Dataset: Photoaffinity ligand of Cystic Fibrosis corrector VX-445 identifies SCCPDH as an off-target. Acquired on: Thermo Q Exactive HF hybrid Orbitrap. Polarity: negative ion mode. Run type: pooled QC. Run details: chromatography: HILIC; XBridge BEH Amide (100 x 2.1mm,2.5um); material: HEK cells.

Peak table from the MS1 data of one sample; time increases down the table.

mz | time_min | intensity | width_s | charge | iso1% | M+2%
134.047 | 12.34 | 4.0e4 | 10 | - | - | -
524.930 | 12.34 | 2.8e4 | 97 | - | - | -
216.928 | 12.34 | 2.8e4 | 341 | - | - | -
112.985 | 12.37 | 2.1e5 | 1 | - | - | -
132.867 | 12.37 | 2.0e5 | 9 | - | - | -
112.985 | 12.38 | 2.2e5 | 2 | - | - | -
89.024 | 12.38 | 1.4e5 | 4 | - | - | -
104.025 | 12.38 | 3.8e4 | 3 | - | - | -
106.041 | 12.40 | 6.5e4 | 6 | - | - | -
196.894 | 12.40 | 3.1e4 | 446 | - | - | -
89.024 | 12.43 | 1.5e5 | 2 | - | - | -
104.025 | 12.44 | 4.2e4 | 4 | - | - | -
91.030 | 12.45 | 2.8e4 | 4 | - | - | -
106.041 | 12.47 | 6.6e4 | 4 | - | - | -
90.010 | 12.47 | 6.0e4 | 18 | - | - | -
104.025 | 12.47 | 4.1e4 | 5 | - | - | -
109.040 | 12.47 | 4.0e4 | 22 | - | - | -
107.025 | 12.48 | 4.9e4 | 16 | - | - | -
78.959 | 12.50 | 1.6e5 | 5 | - | - | -
89.024 | 12.50 | 1.4e5 | 4 | - | - | -
89.024 | 12.53 | 1.4e5 | 5 | - | - | -
134.047 | 12.55 | 4.4e4 | 13 | - | - | -
112.985 | 12.58 | 2.2e5 | 9 | - | - | -
132.867 | 12.58 | 1.9e5 | 6 | - | - | -
90.010 | 12.58 | 5.9e4 | 1 | - | - | -
78.959 | 12.59 | 1.6e5 | 4 | - | - | -
112.985 | 12.62 | 2.2e5 | 3 | - | - | -
106.041 | 12.65 | 7.1e4 | 12 | - | - | -
581.879 | 12.65 | 3.3e4 | 63 | - | - | -
112.985 | 12.68 | 2.1e5 | 2 | - | - | -
89.024 | 12.68 | 1.5e5 | 3 | - | - | -
134.047 | 12.68 | 4.9e4 | 9 | - | - | -
190.928 | 12.69 | 1.5e5 | 782 | - | - | -
112.985 | 12.70 | 2.1e5 | 1 | - | - | -
604.907 | 12.71 | 8.4e4 | 111 | - | - | -
109.040 | 12.71 | 3.9e4 | 19 | - | - | -
91.030 | 12.71 | 2.9e4 | 6 | - | - | -
112.985 | 12.72 | 2.1e5 | 1 | - | - | -
78.959 | 12.72 | 1.6e5 | 3 | - | - | -
89.024 | 12.72 | 1.5e5 | 3 | - | - | -
